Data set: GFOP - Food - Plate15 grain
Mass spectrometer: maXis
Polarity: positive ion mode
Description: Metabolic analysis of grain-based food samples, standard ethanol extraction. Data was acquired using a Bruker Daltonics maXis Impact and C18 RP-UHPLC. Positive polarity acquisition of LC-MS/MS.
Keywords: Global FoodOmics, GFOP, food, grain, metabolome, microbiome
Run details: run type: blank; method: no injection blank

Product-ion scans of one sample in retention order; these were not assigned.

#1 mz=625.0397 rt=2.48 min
#m/z,INTENSITY (%)
477.9894,4
540.0060,11
558.0163,3
622.0287,100
623.0327,18

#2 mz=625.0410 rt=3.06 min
#m/z,INTENSITY (%)
477.9892,5
540.0062,11
558.0164,4
622.0291,100
623.0323,17

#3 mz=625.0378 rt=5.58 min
#m/z,INTENSITY (%)
477.9895,4
540.0054,11
558.0161,4
622.0284,100
623.0314,19

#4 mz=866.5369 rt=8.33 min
#m/z,INTENSITY (%)
146.9828,30
164.9929,7
262.0532,5
603.4781,5
603.5343,74
604.5390,37
605.5483,9
607.5698,7
625.5178,19
626.5249,8
627.5190,5
749.5057,42
750.5245,8
808.5798,100
809.5850,50
810.5821,18
866.5450,12

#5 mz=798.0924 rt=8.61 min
#m/z,INTENSITY (%)
86.0935,5
146.9812,29
184.0731,100
185.0782,6
504.3436,6
599.5051,8
603.5297,9
625.5136,13
659.6001,11
723.4802,7
749.5074,16
750.5217,9
782.5648,15
783.5655,10
786.5955,8

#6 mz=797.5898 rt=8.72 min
#m/z,INTENSITY (%)
125.0000,5
146.9820,15
164.9921,10
184.0733,100
185.0727,5
603.5432,5
625.5080,13
659.5916,9
723.4980,7
749.5054,14
750.5115,10
782.5668,17
783.5778,8
786.6065,17
787.6227,6

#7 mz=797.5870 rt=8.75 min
#m/z,INTENSITY (%)
86.0966,5
146.9818,26
184.0736,100
185.0792,7
599.5029,6
603.5332,6
625.5157,14
626.5138,5
659.5919,13
660.6039,5
723.4968,8
724.4860,6
749.5080,16
750.5134,8
782.5684,10
783.5580,6
786.6032,13
787.6108,6

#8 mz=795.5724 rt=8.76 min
#m/z,INTENSITY (%)
86.0971,9
124.9992,7
146.9807,37
184.0725,100
504.3502,5
599.4941,7
600.5072,6
603.5333,9
604.5377,7
625.5181,12
626.5176,7
659.5955,6
723.4792,5
724.5030,6
749.5098,14
750.5103,8
782.5604,16
783.5730,13
786.6044,14
787.5939,8

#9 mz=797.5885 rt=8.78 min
#m/z,INTENSITY (%)
86.0943,3
146.9815,30
184.0733,100
185.0792,6
307.2623,3
577.5193,4
603.5312,4
604.5363,4
625.5154,9
626.5129,6
659.6002,7
723.4904,6
749.5098,10
750.5088,7
782.5656,11
783.5789,3
786.5988,6
787.6043,9

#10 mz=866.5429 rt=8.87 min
#m/z,INTENSITY (%)
86.0960,11
146.9801,37
184.0741,9
207.9910,5
262.0492,10
504.3433,6
603.5356,84
604.5365,57
605.5382,11
625.5142,28
626.5298,8
749.5073,31
750.5224,17
751.5219,7
808.5820,100
809.5870,64
810.5893,15
866.5391,19

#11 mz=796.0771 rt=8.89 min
#m/z,INTENSITY (%)
146.9818,32
164.9924,7
184.0730,100
185.0748,6
307.2671,5
599.5090,6
603.5254,7
604.5374,6
625.5145,21
626.5299,8
659.6065,7
723.4951,10
749.5218,9
750.5128,9
782.5720,14
783.5752,7
786.5898,13
787.5959,7

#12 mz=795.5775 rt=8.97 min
#m/z,INTENSITY (%)
86.0975,7
146.9835,21
184.0735,100
307.2586,5
504.3473,6
577.5127,7
603.5469,6
625.5162,10
659.5832,5
749.5055,17
750.4979,8
782.5713,8
783.5772,6
786.6082,12

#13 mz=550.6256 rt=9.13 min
#m/z,INTENSITY (%)
550.4932,4
550.6287,100

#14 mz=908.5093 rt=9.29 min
#m/z,INTENSITY (%)
184.0724,4
303.9851,8
305.9799,100
306.9808,13
307.2680,10
307.9843,6
603.5408,6
604.5460,7
605.5394,4
824.0818,4
906.5114,5
908.5054,63

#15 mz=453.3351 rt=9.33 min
#m/z,INTENSITY (%)
187.0360,100
188.0404,16
453.3326,20

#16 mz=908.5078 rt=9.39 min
#m/z,INTENSITY (%)
104.1067,3
284.0002,6
303.9850,6
305.9800,100
306.9830,18
307.2604,6
307.9841,7
604.5251,5
908.5068,54

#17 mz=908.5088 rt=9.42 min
#m/z,INTENSITY (%)
268.0044,3
284.0002,6
303.9851,7
305.9803,100
306.9785,12
307.2643,4
307.9839,5
603.5363,5
604.5238,4
906.4908,3
908.5074,58

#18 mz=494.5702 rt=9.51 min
#m/z,INTENSITY (%)
187.0360,25
188.0380,7
453.3374,16
494.5673,100

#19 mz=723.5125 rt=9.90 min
#m/z,INTENSITY (%)
148.9978,9
239.2390,11
307.2595,7
309.2722,6
313.2756,16
551.5042,100
552.5055,37
553.5185,9
575.5048,5
579.5345,6
601.5161,10
721.4879,7

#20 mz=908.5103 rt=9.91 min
#m/z,INTENSITY (%)
283.9993,6
303.9894,5
305.9805,100
306.9811,20
307.2645,13
906.5195,3
908.5101,57

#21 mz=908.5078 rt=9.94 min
#m/z,INTENSITY (%)
268.0060,3
283.9968,5
303.9840,9
305.9813,100
306.9819,23
307.2639,10
307.9756,4
604.5394,4
906.5175,4
908.5067,54

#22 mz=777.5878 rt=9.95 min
#m/z,INTENSITY (%)
86.0968,6
146.9845,10
184.0741,72
307.2585,7
599.5001,6
633.5754,7
723.4944,11
774.5140,14
775.0167,25
775.5189,8
775.6100,5
777.5860,100

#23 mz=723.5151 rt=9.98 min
#m/z,INTENSITY (%)
95.0876,5
123.1162,4
148.9989,5
239.2361,15
307.2602,7
308.2728,4
313.2759,11
551.5016,100
552.5074,42
553.5142,7
601.5240,7
721.4971,7

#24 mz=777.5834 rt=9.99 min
#m/z,INTENSITY (%)
146.9829,4
184.0741,47
185.0737,3
294.2943,3
308.2631,5
599.5056,4
625.3876,3
632.5773,6
723.4937,4
774.5102,12
775.0179,8
775.5161,9
777.5853,100

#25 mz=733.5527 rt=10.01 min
#m/z,INTENSITY (%)
184.0742,89
185.0773,7
453.3154,8
591.5339,7
730.4824,6
730.9866,4
733.5580,100

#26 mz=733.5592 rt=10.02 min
#m/z,INTENSITY (%)
184.0738,71
307.2621,4
453.3134,3
730.4819,7
730.9855,15
731.4877,7
731.6204,3
733.5585,100

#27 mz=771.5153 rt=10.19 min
#m/z,INTENSITY (%)
121.1021,3
164.0077,5
184.0744,31
195.0027,100
307.2612,4
577.5186,20
578.5223,7
579.5279,6
599.4930,7
605.5530,3
627.5317,3
630.5501,3
631.5665,40
632.5663,16
633.5756,4
768.5582,4
771.5107,28

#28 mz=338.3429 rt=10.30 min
#m/z,INTENSITY (%)
111.0802,47
135.1178,63
338.3420,100

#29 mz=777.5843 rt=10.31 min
#m/z,INTENSITY (%)
86.0947,2
146.9785,3
184.0719,14
195.0040,3
307.2612,4
479.3307,3
497.3447,7
603.5339,2
632.5674,4
633.5733,6
775.5563,3
777.5853,100

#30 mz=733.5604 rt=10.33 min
#m/z,INTENSITY (%)
184.0723,19
307.2661,4
435.3056,8
453.3190,15
454.3201,5
731.5363,3
733.5590,100

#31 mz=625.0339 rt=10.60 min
#m/z,INTENSITY (%)
477.9895,4
540.0055,10
558.0169,4
622.0291,100
623.0316,18

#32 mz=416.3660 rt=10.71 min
#m/z,INTENSITY (%)
149.0211,5
150.0651,17
151.0745,100
152.0789,23
153.0572,10
177.0913,11
191.1070,24
416.3645,31

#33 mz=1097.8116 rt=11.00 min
#m/z,INTENSITY (%)
89.0604,4
109.0996,5
133.0877,11
137.1346,4
177.1139,5
195.1240,6
239.1492,7
245.2280,11
263.2369,14
264.2411,4
281.2354,4
283.1760,6
307.2629,100
308.2666,26
309.2772,7
351.2907,3
1007.6526,7
1008.6508,6
1097.8113,20

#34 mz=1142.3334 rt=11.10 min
#m/z,INTENSITY (%)
95.0857,4
133.0878,8
177.1111,4
195.1238,6
245.2292,6
263.2360,13
307.2626,100
308.2672,23
309.2719,7
363.2481,3
1084.4225,3
1085.1088,4
1095.7004,7
1096.6957,6
1139.3468,3
1142.3403,33

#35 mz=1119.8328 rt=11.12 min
#m/z,INTENSITY (%)
89.0594,4
133.0864,13
144.0769,3
161.1323,4
177.1114,3
239.1478,7
245.2252,12
246.2287,3
263.2383,20
281.2483,7
283.1729,4
307.2625,100
308.2686,23
309.2729,7
1051.6700,10
1052.6846,7
1119.8239,40

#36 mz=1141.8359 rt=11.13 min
#m/z,INTENSITY (%)
133.0859,10
165.1310,4
245.2267,9
263.2374,15
289.2531,4
307.2635,100
308.2666,19
309.2789,7
319.2204,4
327.1988,3
1084.1044,4
1095.6985,11
1096.7067,7
1141.8344,29

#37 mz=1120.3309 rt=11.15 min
#m/z,INTENSITY (%)
133.0873,9
163.1456,3
175.1454,3
177.1123,3
195.1252,3
239.1475,6
245.2278,7
263.2379,15
281.2458,4
283.1740,4
307.2637,100
308.2664,26
309.2760,9
319.2198,3
327.2050,3
351.2925,3
875.5629,3
1051.6694,10
1117.4218,3
1120.3242,53

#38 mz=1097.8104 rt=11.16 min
#m/z,INTENSITY (%)
95.0853,4
133.0863,8
163.1488,4
177.1140,4
195.1211,5
239.1498,5
245.2247,9
263.2358,15
264.2403,6
283.1761,4
289.2551,3
307.2645,100
308.2663,23
309.2796,6
311.2910,3
341.2366,4
1007.6500,7
1008.6503,5
1094.7360,4
1097.8182,34

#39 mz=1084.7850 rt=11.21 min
#m/z,INTENSITY (%)
95.0869,7
133.0866,11
175.1471,4
177.1108,7
239.1491,8
245.2254,7
263.2370,19
264.2394,4
281.2485,3
307.2636,100
308.2667,20
309.2773,6
657.3624,4
701.4002,4
821.6108,6
865.6298,5
963.6179,3
1084.7909,39

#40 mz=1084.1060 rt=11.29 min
#m/z,INTENSITY (%)
109.1010,4
133.0891,11
139.1400,3
147.1154,5
149.1326,4
165.1259,3
177.1138,5
195.1227,4
239.1450,4
245.2267,14
263.2350,21
264.2409,7
283.1755,4
307.2642,100
308.2680,27
309.2712,6
482.3130,3
629.4194,3
701.3929,3
821.6169,3
865.6352,4
1084.1014,33

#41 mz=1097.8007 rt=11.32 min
#m/z,INTENSITY (%)
123.1171,4
133.0854,8
177.1100,4
239.1502,5
245.2262,8
263.2395,20
264.2411,4
281.2484,4
289.2542,4
305.2482,3
307.2647,100
308.2670,22
309.2766,5
439.3439,4
657.9594,3
1007.6498,9
1008.6465,6
1097.8127,32

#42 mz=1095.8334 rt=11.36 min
#m/z,INTENSITY (%)
109.1011,3
133.0861,11
175.1475,4
177.1098,4
239.1490,3
245.2261,10
263.2364,16
281.2485,4
307.2636,100
308.2657,24
309.2725,8
1007.6533,8
1008.6378,5

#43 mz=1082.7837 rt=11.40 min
#m/z,INTENSITY (%)
89.0588,3
133.0870,5
137.1341,3
165.1277,4
177.1147,5
179.1782,3
195.1206,4
239.1492,5
245.2265,9
263.2393,20
264.2459,3
281.2443,3
283.1759,3
307.2639,100
308.2667,19
309.2746,7
541.3687,3
585.4036,4
657.3648,6
701.3896,3
821.6078,6
1080.0864,3

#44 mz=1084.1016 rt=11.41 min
#m/z,INTENSITY (%)
95.0871,3
133.0870,11
149.1317,4
177.1123,3
179.1433,3
239.1481,4
245.2256,12
261.2205,3
263.2357,23
264.2430,5
281.2497,3
307.2633,100
308.2675,20
309.2787,7
629.4203,3
657.3624,5
673.4515,5
701.3946,3
821.6207,4
865.6387,4
963.6175,5
1084.0979,33

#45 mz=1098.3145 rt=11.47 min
#m/z,INTENSITY (%)
123.1167,4
133.0860,7
177.1144,4
239.1516,3
245.2256,9
263.2367,19
264.2411,4
281.2469,5
283.1755,4
307.2632,100
308.2658,23
309.2788,6
1007.6443,10
1008.6564,7
1098.3162,60

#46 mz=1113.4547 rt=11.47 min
#m/z,INTENSITY (%)
133.0836,11
165.1346,4
177.1124,8
195.1231,5
239.1491,4
245.2291,9
263.2364,18
264.2455,4
281.2490,6
283.1764,5
289.2521,3
307.2636,100
308.2672,28
309.2702,3
333.2745,4
865.6360,3
1051.6785,5
1052.6705,4
1113.4435,20

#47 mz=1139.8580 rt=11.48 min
#m/z,INTENSITY (%)
133.0855,8
177.1137,5
195.1227,4
245.2285,6
263.2374,16
264.2401,4
281.2441,4
307.2632,100
308.2662,20
309.2741,8
351.2859,3
1095.7030,6
1096.6935,3

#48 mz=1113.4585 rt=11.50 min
#m/z,INTENSITY (%)
89.0591,4
95.0874,3
97.1000,3
133.0868,9
177.1087,3
239.1476,7
245.2278,9
263.2352,21
264.2394,4
307.2642,100
308.2670,23
309.2734,6
351.2891,4
1051.6708,7
1052.6886,4
1066.6824,3
1113.4521,24

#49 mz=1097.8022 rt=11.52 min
#m/z,INTENSITY (%)
95.0853,4
123.1187,4
133.0861,9
137.1323,4
181.1608,3
239.1505,4
245.2271,11
263.2372,22
264.2397,4
281.2473,6
283.1765,4
307.2632,100
308.2672,20
309.2828,6
657.4559,4
1007.6528,13
1008.6477,6
1051.6644,3
1094.4363,4
1097.8063,38

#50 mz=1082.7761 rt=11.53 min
#m/z,INTENSITY (%)
89.0605,3
109.1009,4
133.0873,9
177.1135,4
195.1220,3
245.2257,9
263.2369,20
264.2436,5
283.1785,4
307.2633,100
308.2679,22
309.2728,6
351.2881,3
482.3123,3
629.4220,3
657.3699,7
673.4496,4
821.5979,6
963.6343,3
1030.0742,3
1079.0676,3
1079.4102,3

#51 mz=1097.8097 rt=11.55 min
#m/z,INTENSITY (%)
111.1165,3
133.0873,6
177.1121,3
195.1255,5
239.1486,6
245.2262,11
263.2393,19
264.2415,4
307.2636,100
308.2665,18
309.2748,4
1007.6490,9
1008.6553,7
1044.7107,4
1051.6783,4
1097.8148,49

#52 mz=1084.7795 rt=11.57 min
#m/z,INTENSITY (%)
89.0587,4
95.0845,4
133.0854,9
195.1228,4
207.1753,6
239.1487,7
245.2238,12
263.2391,22
264.2400,4
283.1766,5
307.2633,100
308.2677,30
309.2723,7
351.2947,7
541.3679,4
657.3682,9
701.3865,4
822.6135,4
865.6307,4
1007.6462,3
1082.7579,5
1084.7843,49

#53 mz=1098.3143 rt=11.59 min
#m/z,INTENSITY (%)
89.0591,4
95.0865,5
109.1036,3
111.1206,4
133.0874,7
165.1620,3
195.1203,6
239.1476,4
245.2264,16
263.2375,19
264.2393,5
281.2468,6
283.1719,4
307.2622,100
308.2657,29
309.2782,5
585.4043,3
657.4582,4
1007.6553,14
1008.6437,8
1009.6642,3
1098.3167,75

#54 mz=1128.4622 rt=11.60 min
#m/z,INTENSITY (%)
89.0600,4
123.1170,4
133.0847,11
195.1179,4
245.2299,5
246.2317,4
263.2362,16
264.2392,4
281.2516,3
307.2626,100
308.2669,16
309.2790,5
1126.7993,4
1128.4574,42

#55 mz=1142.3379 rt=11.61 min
#m/z,INTENSITY (%)
133.0838,4
175.1481,4
195.1231,3
245.2265,10
263.2358,14
307.2631,100
308.2636,19
309.2781,5
327.2000,3
1084.4335,3
1084.7546,4
1095.6969,5
1140.3658,3
1142.3378,55

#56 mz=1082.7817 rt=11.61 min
#m/z,INTENSITY (%)
89.0599,5
109.1023,5
133.0849,7
147.1151,4
149.1351,4
177.1122,6
193.1594,3
239.1498,8
245.2281,8
263.2376,24
264.2416,5
283.1746,3
307.2637,100
308.2668,19
309.2722,7
311.2935,4
629.4240,4
657.3630,4
701.3956,4
821.6140,6
963.6262,5
1082.7666,5

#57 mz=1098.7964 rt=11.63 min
#m/z,INTENSITY (%)
89.0601,3
95.0865,5
133.0844,7
161.1330,5
195.1191,5
245.2279,12
263.2358,20
264.2404,4
281.2494,4
283.1774,3
307.2639,100
308.2667,20
309.2726,5
311.2949,3
327.1973,4
333.2838,5
1007.6454,14
1008.6553,7
1097.2484,3
1098.8069,79

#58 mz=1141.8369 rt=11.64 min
#m/z,INTENSITY (%)
133.0861,6
177.1077,5
195.1215,3
239.1482,4
245.2269,6
263.2371,10
307.2639,100
308.2681,21
309.2728,7
1084.0990,3
1084.4425,4
1095.7048,7
1096.7142,5
1141.8341,38

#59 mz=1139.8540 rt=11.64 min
#m/z,INTENSITY (%)
133.0856,4
195.1240,4
245.2267,8
246.2282,3
263.2361,18
283.1745,3
307.2632,100
308.2670,18
309.2697,7
1095.6960,11
1096.7062,4

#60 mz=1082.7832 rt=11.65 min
#m/z,INTENSITY (%)
133.0868,7
177.1141,6
195.1214,3
239.1507,6
245.2249,10
263.2375,18
264.2434,7
281.2439,4
283.1747,5
289.2502,3
307.2634,100
308.2678,20
309.2718,4
585.4024,3
657.3657,5
865.6389,3
963.6338,3
1078.7332,4
1079.4095,3
1079.7335,5

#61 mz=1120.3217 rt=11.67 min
#m/z,INTENSITY (%)
109.1005,5
123.1175,5
125.1334,5
133.0852,8
147.1168,5
179.1420,4
195.1234,5
245.2282,10
263.2366,14
264.2410,5
281.2519,4
307.2626,100
308.2661,17
309.2749,5
1051.6886,9
1052.6776,6
1095.7050,4
1117.1125,4
1117.4043,4
1118.4327,5
1118.7808,6
1120.3280,72

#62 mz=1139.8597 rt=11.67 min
#m/z,INTENSITY (%)
133.0876,3
163.1476,3
195.1219,3
239.1490,4
245.2262,9
263.2360,13
264.2408,3
283.1745,4
307.2634,100
308.2675,18
309.2788,5
351.2899,3
701.9744,3
1007.6442,4
1084.0934,3
1084.4248,4
1095.7094,7
1096.6932,5

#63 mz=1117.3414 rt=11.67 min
#m/z,INTENSITY (%)
89.0611,4
133.0869,7
179.1438,4
195.1228,3
239.1490,5
245.2268,9
263.2357,20
264.2428,6
281.2501,3
307.2635,100
308.2652,18
309.2738,4
920.6013,4
1051.6688,8
1052.6827,7
1060.0754,4
1113.1182,10
1113.4506,18
1113.7841,40
1114.1183,20
1114.4574,14
1114.7935,11
